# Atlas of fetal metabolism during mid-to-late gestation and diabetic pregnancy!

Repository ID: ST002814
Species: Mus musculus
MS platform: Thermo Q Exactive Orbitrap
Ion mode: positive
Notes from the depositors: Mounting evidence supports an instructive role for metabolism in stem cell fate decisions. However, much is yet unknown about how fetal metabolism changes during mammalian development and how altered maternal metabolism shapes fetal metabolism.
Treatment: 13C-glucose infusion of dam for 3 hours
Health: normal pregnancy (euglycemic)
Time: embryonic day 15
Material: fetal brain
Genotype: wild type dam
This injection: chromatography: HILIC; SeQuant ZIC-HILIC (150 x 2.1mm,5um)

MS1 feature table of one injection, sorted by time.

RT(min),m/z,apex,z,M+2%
17.85,218.948,2.9e4,-,-
17.85,362.896,2.1e4,-,-
17.85,340.040,1.3e4,-,-
17.85,528.827,8.7e3,-,-
17.85,146.925,7.7e3,-,-
17.85,264.933,7.7e3,-,-
17.85,215.076,7.3e3,-,-
17.85,298.921,7.0e3,-,-
17.85,462.857,6.9e3,-,-
17.90,226.936,6.8e4,1,14
17.90,296.050,1.5e4,-,-
17.90,328.909,1.2e4,-,-
17.90,284.919,1.1e4,-,-
17.90,384.878,7.2e3,-,-
17.90,608.838,6.6e3,-,-
17.90,280.910,6.6e3,-,-
17.90,204.922,6.1e3,-,-
17.90,174.148,4.3e3,-,-
17.96,292.907,4.9e4,1,13
17.96,268.892,4.4e4,-,-
17.96,206.943,4.1e4,-,-
17.96,180.963,2.9e4,-,-
17.96,308.885,2.6e4,-,-
17.96,250.932,2.5e4,-,-
17.96,186.911,1.8e4,-,-
17.96,226.903,1.7e4,-,-
17.96,362.022,1.2e4,-,-
17.96,266.896,1.1e4,-,-
17.96,402.014,1.0e4,-,-
17.96,306.901,8.3e3,-,-
17.96,596.832,7.0e3,-,-
17.96,480.818,6.6e3,-,-
17.96,424.022,6.1e3,-,-
17.96,512.850,5.8e3,-,-
17.96,185.153,4.5e3,-,-
18.02,484.893,4.7e4,-,-
18.02,358.878,3.1e4,-,-
18.02,398.871,2.4e4,-,-
18.02,312.906,2.3e4,-,-
18.02,464.843,2.1e4,-,-
18.02,356.896,1.9e4,-,-
18.02,374.856,1.6e4,-,-
18.02,530.812,1.4e4,-,-
18.02,414.848,1.1e4,-,-
18.02,546.791,7.1e3,-,-
18.02,352.874,6.0e3,-,-
18.02,117.091,4.7e3,-,-
18.07,158.165,2.1e5,1,-
18.07,378.878,1.7e4,-,-
18.07,286.927,1.2e4,-,-
18.07,444.849,1.0e4,-,-
18.07,440.875,8.7e3,-,-
18.07,570.806,8.2e3,-,-
18.13,196.117,6.1e3,-,-
18.13,506.849,6.1e3,-,-
18.19,694.845,5.8e4,-,-
18.19,601.845,2.9e4,-,-
18.19,895.782,2.4e4,-,-
18.19,486.837,2.3e4,-,-
18.19,946.792,1.7e4,-,-
18.19,780.800,1.6e4,-,-
18.19,405.198,1.3e4,-,-
18.19,717.329,1.1e4,2,-
18.19,665.816,1.0e4,-,-
18.19,537.872,9.9e3,-,-
18.19,675.338,9.6e3,-,-
18.19,706.337,9.3e3,-,-
18.19,844.772,9.2e3,-,-
18.19,623.826,8.8e3,-,-
18.19,633.347,8.0e3,-,-
18.19,833.780,7.0e3,-,-
18.19,686.329,6.8e3,-,-
18.19,917.764,6.7e3,-,-
18.19,678.785,6.7e3,-,-
18.19,531.815,6.6e3,-,-
18.19,728.319,6.2e3,-,-
18.24,380.899,1.7e5,1,-
18.24,526.881,1.5e5,1,4
18.24,632.845,1.2e5,1,-
18.24,716.827,1.2e5,1,-
18.24,402.881,1.1e5,1,-
18.24,548.863,1.1e5,1,-
18.24,800.809,9.1e4,1,-
18.24,486.863,8.7e4,1,-
18.24,884.791,7.6e4,1,-
18.24,464.881,7.3e4,-,-
18.24,424.863,7.3e4,-,-
18.24,380.873,7.0e4,-,-
18.24,570.845,6.7e4,-,-
18.24,654.827,6.4e4,-,-
18.24,446.844,6.1e4,-,-
18.24,674.836,5.7e4,-,-
18.24,663.845,5.1e4,-,-
18.24,758.818,4.8e4,1,-
18.24,705.836,4.3e4,-,-
18.24,968.773,4.3e4,1,-
18.24,738.809,4.1e4,-,-
18.24,842.800,4.1e4,1,-
18.24,142.005,4.1e4,-,-
18.24,778.827,3.9e4,-,-
18.24,676.809,3.8e4,-,-
18.24,590.854,3.6e4,-,-
18.24,685.827,3.4e4,-,-
18.24,727.818,3.2e4,-,-
18.24,747.827,3.2e4,-,-
18.24,769.809,3.1e4,-,-
18.24,592.826,3.1e4,-,-
18.24,906.773,3.0e4,-,-
18.24,926.783,2.9e4,1,-
18.24,789.818,2.8e4,-,-
18.24,811.800,2.8e4,-,-
18.24,853.791,2.8e4,-,-
18.24,614.809,2.4e4,-,-
18.24,698.791,2.3e4,-,-
18.24,128.914,2.1e4,-,-
18.24,228.950,2.1e4,-,-
18.24,937.773,2.0e4,-,-
18.24,831.810,2.0e4,-,-
18.24,873.801,1.9e4,-,-
18.24,579.863,1.9e4,-,-
18.24,530.829,1.8e4,-,-
18.24,979.764,1.7e4,-,-
18.24,358.891,1.7e4,-,-
18.24,559.854,1.6e4,-,-
18.24,760.790,1.6e4,-,-
18.24,864.782,1.4e4,-,-
18.24,612.835,1.4e4,-,-
18.24,990.756,1.3e4,-,-
18.24,168.969,1.3e4,-,-
18.24,782.773,1.2e4,-,-
18.24,948.763,1.2e4,-,-
18.24,791.789,1.1e4,-,-
18.24,801.309,1.1e4,2,-
18.24,517.863,1.1e4,-,-
18.24,528.853,1.1e4,-,-
18.24,843.302,1.0e4,2,-
18.24,957.784,9.8e3,-,-
18.24,168.887,9.8e3,-,-
18.24,885.293,9.5e3,2,-
18.24,165.012,9.2e3,-,-
18.24,658.771,8.8e3,-,-
18.24,707.808,8.5e3,-,-
18.24,664.347,7.1e3,-,-
18.24,392.286,5.8e3,-,-
18.24,70.316,5.5e3,-,-
18.24,91.054,4.6e3,-,-
18.30,340.880,1.4e5,1,-
18.30,358.917,1.1e5,1,-
18.30,610.863,6.0e4,1,-
18.30,72.081,5.9e4,-,-
18.30,252.927,5.8e4,-,-
18.30,621.854,3.9e4,-,-
18.30,442.899,3.9e4,-,-
18.30,822.790,3.5e4,-,-
18.30,508.845,3.4e4,-,-
18.30,643.836,3.2e4,-,-
18.30,128.991,2.7e4,-,-
18.30,552.809,2.5e4,-,-
18.30,862.810,1.9e4,-,-
18.30,147.998,1.8e4,-,-
18.30,212.033,1.8e4,-,-
18.30,128.948,1.8e4,-,-
18.30,696.818,1.7e4,-,-
18.30,216.066,1.7e4,-,-
18.30,915.792,1.7e4,-,-
18.30,184.961,1.6e4,-,-
18.30,257.098,1.5e4,-,-
18.30,636.791,1.5e4,-,-
18.30,168.921,1.3e4,-,-
18.30,170.950,1.2e4,-,-
18.30,168.940,1.0e4,-,-
18.30,927.284,8.9e3,-,-
18.30,748.328,8.6e3,-,-
18.30,720.773,8.4e3,-,-
18.30,749.800,8.4e3,-,-
18.30,128.947,8.0e3,-,-
18.30,804.753,7.8e3,-,-
18.30,770.310,6.3e3,-,-
18.30,342.169,5.7e3,-,-
18.36,274.935,1.8e5,1,-
18.36,212.935,7.4e4,-,-
18.36,140.971,5.9e4,-,-
18.36,212.063,2.9e4,-,-
18.36,105.042,2.8e4,-,-
18.36,208.938,2.7e4,-,-
18.36,169.949,1.7e4,-,-
18.36,143.984,1.4e4,-,-
18.36,892.778,1.2e4,-,-
18.36,168.938,1.1e4,-,-
18.36,819.786,9.7e3,-,-
18.36,861.778,9.3e3,-,-
18.36,168.953,8.4e3,-,-
18.36,104.008,7.5e3,-,-
18.36,118.005,7.0e3,-,-
18.36,118.073,7.0e3,-,-
18.36,581.835,6.8e3,-,-
18.42,128.969,2.8e4,-,-
18.42,640.832,1.9e4,-,-
18.42,724.814,1.7e4,-,-
18.42,766.804,1.5e4,-,-
